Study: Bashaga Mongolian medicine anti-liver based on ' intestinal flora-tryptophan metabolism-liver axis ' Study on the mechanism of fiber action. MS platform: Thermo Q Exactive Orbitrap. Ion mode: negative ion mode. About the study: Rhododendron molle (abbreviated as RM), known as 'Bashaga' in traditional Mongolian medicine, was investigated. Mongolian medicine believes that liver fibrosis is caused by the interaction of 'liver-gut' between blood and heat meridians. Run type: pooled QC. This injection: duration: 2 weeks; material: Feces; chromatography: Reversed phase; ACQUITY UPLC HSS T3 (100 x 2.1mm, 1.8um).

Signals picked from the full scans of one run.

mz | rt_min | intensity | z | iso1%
408.7883 | 7.02 | 8.8e4 | - | -
187.9279 | 7.02 | 8.7e4 | - | -
322.8509 | 7.02 | 7.4e4 | - | -
543.2575 | 7.02 | 7.0e4 | - | -
487.3061 | 7.02 | 6.7e4 | - | -
280.8687 | 7.02 | 5.3e4 | - | -
341.2332 | 7.02 | 4.9e4 | - | -
321.8720 | 7.02 | 4.8e4 | - | -
552.7236 | 7.02 | 4.6e4 | - | -
296.8510 | 7.02 | 4.2e4 | - | -
241.9112 | 7.02 | 3.7e4 | - | -
476.7753 | 7.02 | 3.7e4 | - | -
472.8334 | 7.02 | 3.6e4 | - | -
170.8698 | 7.02 | 3.0e4 | - | -
484.7896 | 7.02 | 2.9e4 | - | -
601.2465 | 7.06 | 5.1e5 | 1 | 33
103.9189 | 7.06 | 3.2e5 | - | -
609.2131 | 7.06 | 1.8e5 | 1 | 28
237.1492 | 7.06 | 1.3e5 | - | -
501.3218 | 7.06 | 1.2e5 | - | -
441.3007 | 7.06 | 1.0e5 | - | -
498.7836 | 7.06 | 1.0e5 | - | -
363.2208 | 7.06 | 8.7e4 | - | -
326.8297 | 7.06 | 8.4e4 | - | -
370.8388 | 7.06 | 7.2e4 | - | -
469.2951 | 7.06 | 6.6e4 | - | -
492.7705 | 7.06 | 6.3e4 | - | -
341.8361 | 7.06 | 5.2e4 | - | -
191.9278 | 7.06 | 4.8e4 | - | -
252.9161 | 7.06 | 4.6e4 | - | -
421.7969 | 7.06 | 4.4e4 | - | -
127.8690 | 7.06 | 4.3e4 | - | -
145.9224 | 7.06 | 4.2e4 | - | -
637.4308 | 7.06 | 3.9e4 | - | -
316.8145 | 7.06 | 3.4e4 | - | -
191.1071 | 7.06 | 3.4e4 | - | -
363.2540 | 7.06 | 3.4e4 | - | -
264.8739 | 7.06 | 3.4e4 | - | -
205.9225 | 7.06 | 2.9e4 | - | -
295.2276 | 7.09 | 4.4e5 | - | -
484.2731 | 7.09 | 1.4e5 | - | -
521.2938 | 7.09 | 1.4e5 | - | -
489.3219 | 7.09 | 1.3e5 | - | -
293.2486 | 7.09 | 9.8e4 | - | -
525.2890 | 7.09 | 6.2e4 | - | -
337.2384 | 7.09 | 5.1e4 | - | -
526.2919 | 7.09 | 4.7e4 | - | -
404.8462 | 7.09 | 4.1e4 | - | -
232.9313 | 7.09 | 4.0e4 | - | -
217.8650 | 7.09 | 3.0e4 | - | -
275.9060 | 7.09 | 3.0e4 | - | -
129.0181 | 7.09 | 2.5e4 | - | -
453.7861 | 7.09 | 2.3e4 | - | -
178.9228 | 7.09 | 2.3e4 | - | -
540.3305 | 7.13 | 5.4e5 | - | -
482.2520 | 7.13 | 5.2e5 | 1 | 25
655.3461 | 7.13 | 2.1e5 | 1 | 36
481.2627 | 7.13 | 1.3e5 | - | -
577.2758 | 7.13 | 1.3e5 | 1 | 20
423.2966 | 7.13 | 1.1e5 | - | -
537.3250 | 7.13 | 9.5e4 | - | -
594.2658 | 7.13 | 7.7e4 | - | -
647.3616 | 7.13 | 7.6e4 | - | -
503.3372 | 7.13 | 5.8e4 | - | -
221.8420 | 7.13 | 5.4e4 | - | -
499.7797 | 7.13 | 4.0e4 | - | -
513.2876 | 7.13 | 3.3e4 | - | -
197.9096 | 7.13 | 3.0e4 | - | -
473.2906 | 7.13 | 2.8e4 | - | -
448.3150 | 7.13 | 2.4e4 | - | -
255.8218 | 7.17 | 2.0e5 | - | -
100.9322 | 7.17 | 1.9e5 | - | -
257.8190 | 7.17 | 1.7e5 | - | -
226.8234 | 7.17 | 1.4e5 | - | -
295.7360 | 7.17 | 1.2e5 | - | -
479.3381 | 7.17 | 1.0e5 | - | -
299.7302 | 7.17 | 7.2e4 | - | -
457.2962 | 7.17 | 7.0e4 | - | -
249.8486 | 7.17 | 4.7e4 | - | -
201.9054 | 7.17 | 4.6e4 | - | -
479.3740 | 7.17 | 3.5e4 | - | -
249.8918 | 7.17 | 3.3e4 | - | -
232.8584 | 7.17 | 2.7e4 | - | -
212.9872 | 7.17 | 2.4e4 | - | -
163.9124 | 7.17 | 2.4e4 | - | -
433.3321 | 7.20 | 3.9e5 | 1 | 27
124.8899 | 7.20 | 3.6e5 | - | -
461.3272 | 7.20 | 2.6e5 | 1 | 39
277.1442 | 7.20 | 2.4e5 | - | -
187.9410 | 7.20 | 1.8e5 | - | -
176.8360 | 7.20 | 1.6e5 | - | -
199.8861 | 7.20 | 1.0e5 | - | -
700.3829 | 7.20 | 8.5e4 | - | -
147.9409 | 7.20 | 8.4e4 | - | -
213.8826 | 7.20 | 7.8e4 | - | -
166.8908 | 7.20 | 7.2e4 | - | -
112.9979 | 7.20 | 6.3e4 | - | -
634.2047 | 7.24 | 4.9e5 | - | -
132.8667 | 7.24 | 4.7e5 | - | -
636.2017 | 7.24 | 4.7e5 | - | -
550.2083 | 7.24 | 3.9e5 | - | -
153.8675 | 7.24 | 3.3e5 | - | -
595.1848 | 7.24 | 3.1e5 | - | -
197.8890 | 7.24 | 3.0e5 | - | -
155.8645 | 7.24 | 2.9e5 | - | -
620.1902 | 7.24 | 2.8e5 | 1 | 16
588.2529 | 7.24 | 2.6e5 | - | -
569.1922 | 7.24 | 2.5e5 | 1 | 37
598.2079 | 7.24 | 2.5e5 | - | -
540.3023 | 7.24 | 2.4e5 | - | -
132.8989 | 7.24 | 2.4e5 | - | -
598.2279 | 7.24 | 2.3e5 | - | -
510.2375 | 7.24 | 2.0e5 | - | -
137.8907 | 7.24 | 1.9e5 | - | -
593.2060 | 7.24 | 1.9e5 | - | -
113.0697 | 7.24 | 1.9e5 | - | -
212.8840 | 7.24 | 1.8e5 | - | -
582.2367 | 7.24 | 1.8e5 | - | -
153.8989 | 7.24 | 1.6e5 | - | -
542.1737 | 7.24 | 1.6e5 | - | -
452.0249 | 7.24 | 1.5e5 | - | -
592.1952 | 7.24 | 1.5e5 | - | -
524.3163 | 7.24 | 1.4e5 | - | -
491.3373 | 7.24 | 1.4e5 | - | -
637.1797 | 7.24 | 1.2e5 | - | -
605.2427 | 7.24 | 1.1e5 | - | -
477.3583 | 7.24 | 9.3e4 | - | -
159.8857 | 7.24 | 9.1e4 | - | -
536.2389 | 7.24 | 9.0e4 | - | -
196.9057 | 7.24 | 7.6e4 | - | -
356.0469 | 7.24 | 4.9e4 | - | -
705.4325 | 7.24 | 3.7e4 | - | -
177.0912 | 7.24 | 2.7e4 | - | -
281.1321 | 7.24 | 2.3e4 | - | -
698.1324 | 7.28 | 3.7e5 | 1 | 36
920.5621 | 7.28 | 2.7e5 | 1 | 47
502.2937 | 7.28 | 1.1e5 | - | -
134.8956 | 7.28 | 6.7e4 | - | -
715.1243 | 7.28 | 5.5e4 | - | -
411.1474 | 7.31 | 1.0e5 | - | -
573.3793 | 7.31 | 1.0e5 | - | -
622.2330 | 7.31 | 6.9e4 | - | -
100.9521 | 7.31 | 6.4e4 | - | -
390.8703 | 7.31 | 2.4e4 | - | -
279.2327 | 7.35 | 5.4e5 | 1 | 19
323.2226 | 7.35 | 4.4e5 | - | -
725.3954 | 7.35 | 3.7e5 | 1 | 51
699.3803 | 7.35 | 2.2e5 | - | -
333.2050 | 7.35 | 7.2e4 | - | -
598.2998 | 7.35 | 6.9e4 | - | -
565.3365 | 7.35 | 6.8e4 | - | -
598.3356 | 7.35 | 6.2e4 | - | -
611.3792 | 7.35 | 3.7e4 | - | -
663.4111 | 7.38 | 1.9e5 | - | -
371.1526 | 7.38 | 1.3e5 | - | -
123.9007 | 7.38 | 1.0e5 | - | -
495.2780 | 7.38 | 6.7e4 | - | -
639.4471 | 7.38 | 5.2e4 | - | -
441.1925 | 7.38 | 4.2e4 | - | -
539.3022 | 7.38 | 3.5e4 | - | -
608.3179 | 7.42 | 4.5e5 | - | -
530.3017 | 7.42 | 4.2e5 | - | -
640.2550 | 7.42 | 3.2e5 | - | -
567.2023 | 7.42 | 3.1e5 | 1 | 26
686.2600 | 7.42 | 3.1e5 | 1 | 39
612.2603 | 7.42 | 2.7e5 | - | -
535.2652 | 7.42 | 2.5e5 | 1 | 22
962.6089 | 7.42 | 2.0e5 | - | -
180.8987 | 7.42 | 1.6e5 | - | -
532.2984 | 7.42 | 1.3e5 | - | -
299.8241 | 7.42 | 6.3e4 | - | -
584.1922 | 7.42 | 4.1e4 | - | -
713.1323 | 7.42 | 3.8e4 | - | -
519.3323 | 7.42 | 3.7e4 | - | -
122.0235 | 7.42 | 3.1e4 | - | -
245.9027 | 7.42 | 2.9e4 | - | -
231.9312 | 7.46 | 2.6e5 | - | -
580.3273 | 7.46 | 1.9e5 | - | -
315.2540 | 7.46 | 1.2e5 | - | -
314.8174 | 7.46 | 1.0e5 | - | -
557.2739 | 7.46 | 6.9e4 | - | -
322.8508 | 7.46 | 6.9e4 | - | -
280.8687 | 7.46 | 5.8e4 | - | -
521.1966 | 7.46 | 4.5e4 | - | -
340.8355 | 7.46 | 3.7e4 | - | -
519.1354 | 7.46 | 3.6e4 | - | -
333.8591 | 7.46 | 2.9e4 | - | -
179.9354 | 7.46 | 2.9e4 | - | -
287.7984 | 7.46 | 2.8e4 | - | -
480.7937 | 7.46 | 2.8e4 | - | -
471.3114 | 7.49 | 3.3e5 | 1 | 34
291.1967 | 7.49 | 1.4e5 | - | -
106.0397 | 7.49 | 1.2e5 | - | -
552.2556 | 7.49 | 1.2e5 | - | -
477.3219 | 7.49 | 8.2e4 | - | -
145.9406 | 7.49 | 4.3e4 | - | -
178.9228 | 7.49 | 3.8e4 | - | -
478.3615 | 7.49 | 3.5e4 | - | -
375.2120 | 7.49 | 3.3e4 | - | -
421.7968 | 7.49 | 3.2e4 | - | -
